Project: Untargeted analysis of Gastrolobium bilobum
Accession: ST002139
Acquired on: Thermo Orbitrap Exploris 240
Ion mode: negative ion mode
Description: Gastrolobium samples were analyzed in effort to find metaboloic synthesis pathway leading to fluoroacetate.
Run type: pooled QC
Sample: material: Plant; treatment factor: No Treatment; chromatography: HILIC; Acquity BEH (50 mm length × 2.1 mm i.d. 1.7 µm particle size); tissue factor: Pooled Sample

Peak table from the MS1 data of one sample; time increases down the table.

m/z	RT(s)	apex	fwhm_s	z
532.841	138	1.3e5	3	-
196.976	138	1.1e5	3	-
235.903	138	4.6e4	2	-
586.807	138	3.8e4	2	-
186.965	138	3.8e4	2	-
216.928	138	3.2e5	4	-
434.864	138	1.7e5	2	-
317.010	138	1.3e5	4	-
294.871	138	8.9e4	2	-
346.843	138	8.5e4	3	-
391.871	138	6.4e4	5	-
466.802	138	6.4e4	2	-
239.056	138	4.4e4	2	-
305.885	138	3.8e4	2	-
330.880	138	3.4e4	3	-
91.000	138	3.1e5	7	-
159.965	138	1.7e5	3	-
336.887	138	1.6e5	2	-
316.853	138	5.9e4	2	-
554.823	138	3.8e4	1	-
175.942	138	3.8e4	2	-
115.004	139	1.2e5	4	-
273.942	139	9.9e4	3	-
198.918	139	9.4e4	4	-
227.057	139	9.3e4	7	-
231.917	139	6.0e4	2	-
175.061	139	5.8e4	5	-
332.986	139	4.9e4	2	-
357.104	139	4.8e4	2	-
157.872	139	4.4e4	3	-
456.846	139	4.2e4	2	-
368.825	139	3.8e4	2	-
404.874	139	3.2e4	2	-
178.815	139	3.1e4	1	-
164.957	139	2.4e5	3	-
390.871	139	2.2e5	6	-
233.930	139	2.1e5	3	-
173.009	139	1.3e5	4	-
284.916	139	1.1e5	2	-
227.937	139	1.0e5	2	-
311.015	139	5.1e4	2	-
111.009	139	4.9e4	2	-
230.998	139	3.7e4	12	-
242.900	139	3.4e4	4	-
360.881	139	3.1e4	2	-
325.078	139	3.6e5	2	1
188.942	139	1.2e5	5	-
333.059	139	1.1e5	1	-
332.869	139	5.7e4	1	-
264.882	139	5.3e4	3	-
252.973	139	4.5e4	2	-
296.872	139	4.4e4	2	-
223.061	139	3.7e4	2	-
134.021	139	3.2e4	2	-
362.875	139	2.4e5	5	1
355.046	139	9.0e4	2	-
305.049	140	3.5e5	2	-
299.919	140	1.1e5	2	-
248.922	140	8.5e4	2	-
203.937	140	4.1e4	6	-
375.052	140	3.2e5	4	1
170.057	140	6.4e4	2	-
288.955	140	9.6e4	2	-
309.080	140	7.1e4	2	-
369.058	140	4.8e4	1	-
387.115	140	3.3e4	3	-
179.056	141	4.7e5	2	-
241.092	141	3.2e5	1	-
131.083	141	2.8e5	1	-
271.081	141	2.7e5	1	-
209.067	141	2.5e5	1	-
149.046	141	2.0e5	1	-
293.063	141	1.4e5	2	-
163.061	141	1.1e5	2	-
154.062	141	9.1e4	2	-
132.030	141	8.6e4	1	-
361.051	141	4.4e4	1	-
259.043	141	1.5e5	1	-
182.983	141	1.0e5	2	-
105.019	141	9.3e4	2	-
275.030	141	5.2e4	1	-
99.009	141	3.0e4	2	-
276.034	141	1.7e5	2	-
321.035	141	6.6e4	2	-
290.952	141	6.6e4	3	-
226.996	141	6.5e4	3	-
344.979	141	4.6e4	4	-
219.015	141	3.4e4	5	-
218.965	141	6.0e4	4	-
346.979	141	3.6e4	5	-
200.890	142	4.5e4	4	-
148.919	142	2.8e5	2	-
148.939	142	1.9e5	2	-
198.895	142	1.3e5	3	-
260.916	142	1.1e5	4	-
104.929	142	8.5e4	2	-
196.922	142	8.0e4	1	-
150.934	142	7.0e4	1	-
100.905	142	5.7e4	1	-
348.821	142	5.1e4	2	-
130.940	142	5.0e4	2	-
163.914	142	4.9e4	1	-
414.812	142	4.2e4	2	-
390.841	142	3.8e4	1	-
325.184	142	3.6e4	3	-
162.893	142	3.6e4	3	-
207.919	142	3.2e4	2	-
211.914	142	3.2e4	1	-
359.845	142	3.1e4	1	-
340.860	142	3.9e5	2	-
342.855	142	3.1e5	1	-
102.934	142	2.3e5	2	-
338.859	142	1.3e5	3	-
344.851	142	9.3e4	2	-
209.919	142	8.9e4	2	-
490.786	142	7.7e4	1	-
408.847	142	7.6e4	2	-
488.789	142	7.0e4	1	-
346.825	142	6.5e4	2	-
296.871	142	4.0e4	3	-
91.012	142	3.9e4	2	-
150.916	142	3.7e4	2	-
199.007	142	3.5e4	2	-
388.841	142	3.5e4	2	-
226.909	142	3.3e4	2	-
188.888	142	3.1e4	5	-
344.825	142	2.9e4	3	-
238.870	142	2.9e4	3	-
161.885	142	5.7e4	4	-
142.897	142	5.7e4	7	-
410.842	142	5.4e4	2	-
292.981	142	4.7e4	3	-
311.169	143	4.3e4	2	-
266.882	143	8.4e4	4	-
328.904	143	7.0e4	6	-
406.847	143	4.2e4	5	-
476.833	143	3.6e4	3	-
336.865	143	3.0e4	2	-
262.912	143	6.6e4	3	-
100.905	143	4.5e4	2	-
330.899	143	3.1e4	3	-
68.996	144	7.5e4	5	-
334.870	144	4.6e4	4	-
294.871	144	3.3e4	4	-
474.834	144	3.0e4	5	-
190.842	144	2.9e4	8	-
310.887	144	3.6e4	5	-
144.894	144	3.1e4	6	-
259.022	144	7.8e4	1	-
316.853	144	2.8e4	5	-
164.957	145	1.3e5	6	-
182.985	145	1.1e5	2	-
232.764	145	9.3e4	5	-
264.882	145	7.2e4	6	-
230.766	145	5.1e4	4	-
138.860	145	1.0e5	5	-
157.872	145	5.3e4	3	-
254.926	145	5.3e4	5	-
284.916	145	4.1e4	5	-
193.927	145	3.8e4	4	-
396.891	145	3.4e4	5	-
237.871	145	3.0e4	8	-
232.945	146	7.0e4	5	-
216.928	146	6.3e4	5	-
155.874	146	8.3e4	5	-
242.900	146	3.4e4	5	-
405.102	146	3.2e4	4	-
259.044	146	1.7e5	6	-
394.891	146	6.5e4	5	-
182.978	146	5.6e4	7	-
100.905	146	4.5e4	3	-
102.957	146	2.9e4	5	-
310.931	146	3.7e4	3	-
136.863	147	4.7e5	7	-
326.903	147	1.2e5	5	-
180.973	147	6.8e4	6	-
234.761	147	6.3e4	4	-
168.989	147	4.5e4	7	-
327.031	147	4.0e4	5	-
224.803	147	3.9e4	7	-
316.948	147	3.5e4	5	-
388.874	147	3.1e4	3	-
129.976	147	1.0e5	6	-
196.894	147	8.4e4	6	-
182.978	147	5.9e4	4	-
242.944	147	5.4e4	5	-
400.857	147	4.6e4	4	-
258.916	147	1.6e5	5	-
189.932	147	1.0e5	5	-
248.960	147	7.9e4	5	-
257.919	147	3.4e4	2	-
276.034	147	2.9e5	5	1
119.947	147	2.9e4	5	-
404.846	147	2.9e4	3	-
197.963	148	1.4e5	4	-
401.047	148	7.5e4	1	-
247.960	148	3.9e4	3	-
320.887	148	5.0e4	3	-
290.981	148	5.0e4	3	-
145.942	148	4.7e4	3	-
